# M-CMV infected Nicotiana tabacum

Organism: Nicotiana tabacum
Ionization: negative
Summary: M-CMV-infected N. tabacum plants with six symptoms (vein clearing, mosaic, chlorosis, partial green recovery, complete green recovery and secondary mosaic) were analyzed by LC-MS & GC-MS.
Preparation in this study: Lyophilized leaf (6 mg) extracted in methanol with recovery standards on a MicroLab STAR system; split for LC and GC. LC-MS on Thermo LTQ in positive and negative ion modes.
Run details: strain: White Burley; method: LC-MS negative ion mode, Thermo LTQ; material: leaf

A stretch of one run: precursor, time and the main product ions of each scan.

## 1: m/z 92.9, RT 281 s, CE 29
{73.0, 3}|{92.8, 1000}

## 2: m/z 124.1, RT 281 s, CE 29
{59.9, 24}|{61.7, 1000}|{79.1, 169}|{79.8, 550}|{90.8, 69}|{92.0, 33}|{96.8, 39}|{103.7, 40}|{105.0, 46}|{123.8, 586}

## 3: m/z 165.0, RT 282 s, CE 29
{73.8, 222}|{100.8, 189}|{120.9, 421}|{131.8, 192}|{133.0, 244}|{135.9, 255}|{136.9, 1000}|{147.0, 484}|{148.9, 526}|{164.9, 362}

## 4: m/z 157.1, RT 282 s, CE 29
{112.9, 7}|{157.0, 1000}

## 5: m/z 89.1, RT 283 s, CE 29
{87.8, 104}|{88.8, 1000}

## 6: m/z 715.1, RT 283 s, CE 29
{367.0, 21}|{671.1, 1000}

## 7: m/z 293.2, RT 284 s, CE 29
{221.1, 376}|{235.9, 1000}

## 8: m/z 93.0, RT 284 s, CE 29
{89.9, 1}|{92.8, 1000}

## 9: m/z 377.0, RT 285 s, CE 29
{293.1, 1000}|{315.0, 342}|{358.6, 38}

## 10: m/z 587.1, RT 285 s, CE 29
{221.1, 200}|{236.0, 354}|{293.1, 1000}

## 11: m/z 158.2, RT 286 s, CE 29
{111.8, 5}|{114.8, 37}|{139.1, 8}|{158.0, 1000}

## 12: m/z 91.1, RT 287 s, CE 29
{89.0, 14}|{90.8, 1000}

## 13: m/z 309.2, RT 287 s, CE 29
{171.0, 189}|{179.0, 55}|{201.0, 106}|{209.1, 52}|{219.2, 172}|{227.1, 50}|{273.1, 83}|{281.2, 52}|{291.3, 1000}|{292.2, 121}

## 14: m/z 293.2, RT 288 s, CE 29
{193.1, 524}|{194.1, 55}|{221.1, 432}|{236.0, 1000}|{237.2, 33}|{249.0, 468}|{250.1, 65}

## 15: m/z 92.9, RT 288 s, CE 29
{61.9, 1}|{65.0, 1}|{71.9, 1}|{92.8, 1000}

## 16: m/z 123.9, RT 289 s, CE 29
{60.0, 26}|{61.7, 1000}|{78.5, 38}|{79.7, 619}|{90.8, 223}|{103.9, 63}|{105.0, 194}|{106.0, 28}|{123.8, 694}

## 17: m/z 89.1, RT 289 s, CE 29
{87.8, 84}|{88.7, 1000}

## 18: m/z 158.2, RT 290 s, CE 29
{111.9, 8}|{112.9, 9}|{114.0, 10}|{114.9, 32}|{128.9, 7}|{158.0, 1000}

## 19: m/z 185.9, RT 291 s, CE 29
{90.6, 251}|{123.8, 291}|{124.8, 301}|{140.9, 281}|{145.9, 219}|{146.9, 336}|{148.0, 346}|{166.1, 405}|{167.0, 1000}|{168.1, 411}

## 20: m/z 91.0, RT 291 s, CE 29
{89.9, 92}|{90.7, 1000}

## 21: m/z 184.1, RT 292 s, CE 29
{88.9, 877}|{120.8, 322}|{139.0, 401}|{140.0, 392}|{141.1, 198}|{144.8, 191}|{145.9, 307}|{155.1, 198}|{164.8, 783}|{165.9, 1000}

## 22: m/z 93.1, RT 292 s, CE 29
{72.9, 1}|{92.8, 1000}

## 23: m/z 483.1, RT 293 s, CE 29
{142.9, 89}|{160.9, 123}|{178.9, 1000}|{277.1, 33}|{447.4, 64}|{465.4, 27}

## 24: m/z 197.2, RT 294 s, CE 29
{152.9, 443}|{154.1, 39}|{179.0, 1000}|{180.2, 127}|{181.0, 161}

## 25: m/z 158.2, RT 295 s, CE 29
{111.9, 7}|{112.8, 9}|{114.2, 6}|{114.8, 59}|{128.8, 7}|{139.0, 9}|{141.0, 5}|{158.0, 1000}

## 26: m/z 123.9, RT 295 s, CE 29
{59.8, 83}|{60.8, 65}|{61.8, 1000}|{79.6, 603}|{90.7, 228}|{91.9, 51}|{92.6, 58}|{105.0, 118}|{108.9, 50}|{123.9, 952}

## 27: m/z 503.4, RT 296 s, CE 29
{160.8, 51}|{197.1, 31}|{341.3, 74}|{359.1, 1000}|{360.3, 111}|{385.4, 23}|{485.2, 165}|{486.3, 33}

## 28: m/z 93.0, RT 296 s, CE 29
{60.1, 1}|{92.7, 1000}

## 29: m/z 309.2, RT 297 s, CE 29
{170.9, 75}|{193.2, 41}|{247.1, 589}|{248.2, 80}|{265.2, 157}|{266.1, 43}|{273.2, 42}|{281.2, 59}|{291.2, 1000}|{292.2, 180}

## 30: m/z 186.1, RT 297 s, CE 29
{91.8, 258}|{92.8, 332}|{123.8, 490}|{124.8, 578}|{141.0, 300}|{146.9, 416}|{148.0, 487}|{166.0, 529}|{166.9, 1000}|{167.9, 652}

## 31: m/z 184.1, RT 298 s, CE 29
{88.8, 849}|{90.9, 240}|{120.9, 344}|{124.0, 188}|{138.8, 321}|{140.9, 185}|{145.8, 305}|{147.0, 424}|{164.8, 609}|{165.9, 1000}

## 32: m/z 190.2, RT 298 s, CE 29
{189.4, 102}|{190.1, 1000}

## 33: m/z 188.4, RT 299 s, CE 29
{117.9, 7}|{125.0, 29}|{126.1, 11}|{141.0, 13}|{144.0, 18}|{145.2, 6}|{162.8, 26}|{169.0, 43}|{170.9, 11}|{188.1, 1000}

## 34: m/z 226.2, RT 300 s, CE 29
{178.9, 32}|{180.0, 21}|{181.0, 111}|{182.0, 23}|{183.0, 22}|{198.1, 307}|{199.2, 32}|{208.2, 1000}|{209.1, 945}|{210.1, 85}

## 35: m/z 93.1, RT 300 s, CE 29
{72.0, 1}|{72.9, 1}|{92.8, 1000}

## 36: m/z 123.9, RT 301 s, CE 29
{59.7, 62}|{61.8, 805}|{79.2, 298}|{79.9, 347}|{90.8, 213}|{91.9, 38}|{96.7, 31}|{103.8, 45}|{104.8, 141}|{123.8, 1000}

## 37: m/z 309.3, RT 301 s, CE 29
{114.9, 43}|{137.1, 41}|{155.1, 134}|{171.1, 131}|{193.0, 99}|{247.2, 25}|{263.2, 27}|{265.1, 61}|{291.2, 1000}|{292.2, 163}

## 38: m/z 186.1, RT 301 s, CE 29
{90.8, 248}|{91.8, 281}|{123.9, 598}|{125.0, 378}|{141.0, 269}|{147.0, 367}|{148.0, 460}|{166.1, 519}|{166.9, 1000}|{167.9, 485}

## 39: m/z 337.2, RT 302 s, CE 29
{104.9, 40}|{123.0, 454}|{124.9, 219}|{136.9, 36}|{140.8, 1000}|{194.8, 186}|{217.1, 34}|{319.1, 308}

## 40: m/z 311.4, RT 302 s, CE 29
{171.0, 361}|{183.1, 30}|{184.9, 49}|{201.0, 188}|{211.0, 26}|{275.2, 134}|{276.2, 30}|{292.2, 83}|{293.2, 1000}|{294.3, 167}

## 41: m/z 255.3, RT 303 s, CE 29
{129.0, 83}|{152.9, 89}|{170.1, 75}|{183.0, 139}|{209.0, 74}|{210.2, 498}|{211.2, 611}|{223.0, 136}|{237.2, 538}|{255.2, 1000}

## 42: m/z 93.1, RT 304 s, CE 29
{91.8, 17}|{92.7, 1000}

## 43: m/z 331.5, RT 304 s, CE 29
{313.3, 1000}|{314.3, 243}|{331.3, 298}

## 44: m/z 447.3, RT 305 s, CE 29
{148.9, 76}|{158.8, 45}|{178.9, 31}|{240.8, 22}|{347.1, 94}|{348.2, 19}|{417.2, 218}|{418.1, 53}|{432.2, 37}|{447.2, 1000}

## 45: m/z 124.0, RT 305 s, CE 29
{59.7, 40}|{61.7, 960}|{79.5, 752}|{80.1, 28}|{90.8, 133}|{92.9, 27}|{104.0, 45}|{104.9, 111}|{108.8, 41}|{123.9, 1000}

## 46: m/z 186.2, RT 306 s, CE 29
{92.8, 204}|{122.7, 210}|{123.9, 604}|{124.9, 517}|{141.0, 294}|{146.9, 501}|{148.0, 584}|{165.8, 434}|{167.0, 1000}|{168.0, 599}

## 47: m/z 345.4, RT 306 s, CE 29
{309.2, 29}|{313.4, 1000}|{314.3, 205}|{327.3, 39}|{331.3, 277}|{332.3, 86}

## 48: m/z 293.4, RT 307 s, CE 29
{170.9, 249}|{185.1, 73}|{186.1, 33}|{197.1, 20}|{236.1, 31}|{275.2, 1000}|{276.2, 45}

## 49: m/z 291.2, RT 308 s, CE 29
{125.0, 67}|{171.2, 105}|{185.0, 1000}|{186.0, 98}|{193.2, 67}|{197.0, 134}|{247.0, 277}|{248.1, 58}|{273.3, 507}|{274.2, 96}

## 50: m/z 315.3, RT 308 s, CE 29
{155.1, 36}|{171.0, 118}|{201.1, 33}|{279.3, 97}|{295.2, 181}|{296.2, 154}|{297.2, 1000}|{298.4, 211}|{311.2, 93}|{313.3, 128}

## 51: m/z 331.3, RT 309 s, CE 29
{313.3, 1000}|{314.3, 234}|{331.3, 288}

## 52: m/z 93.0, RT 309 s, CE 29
{91.7, 46}|{92.7, 1000}

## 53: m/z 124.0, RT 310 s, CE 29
{59.7, 113}|{61.8, 1000}|{79.1, 178}|{79.8, 684}|{90.7, 324}|{91.7, 51}|{104.0, 54}|{105.0, 235}|{123.9, 783}

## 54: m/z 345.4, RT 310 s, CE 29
{313.2, 1000}|{314.2, 245}|{327.2, 32}|{331.3, 315}|{332.3, 85}

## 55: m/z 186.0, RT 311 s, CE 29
{91.7, 260}|{92.8, 199}|{123.0, 242}|{123.8, 359}|{124.9, 383}|{147.0, 453}|{147.9, 409}|{165.8, 386}|{166.9, 1000}|{168.0, 463}

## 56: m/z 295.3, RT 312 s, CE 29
{171.0, 495}|{172.0, 48}|{179.2, 134}|{195.1, 197}|{210.0, 80}|{251.2, 123}|{276.2, 80}|{277.2, 1000}|{278.2, 190}|{295.3, 130}

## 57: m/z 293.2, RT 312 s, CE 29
{125.0, 73}|{148.9, 86}|{185.0, 1000}|{186.0, 100}|{197.0, 344}|{209.0, 83}|{221.2, 125}|{236.0, 353}|{249.2, 140}|{275.0, 279}

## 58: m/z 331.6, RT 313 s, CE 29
{313.4, 1000}|{314.4, 210}|{331.3, 276}

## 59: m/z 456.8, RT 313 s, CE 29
{242.1, 852}|{327.4, 125}|{395.2, 1000}|{411.7, 144}|{412.5, 165}|{413.2, 170}|{424.4, 141}|{425.5, 245}|{437.7, 244}|{439.4, 106}

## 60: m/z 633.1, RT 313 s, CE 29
{465.1, 21}|{467.2, 36}|{489.0, 26}|{531.1, 45}|{549.1, 1000}|{551.1, 524}|{573.0, 81}|{590.9, 92}
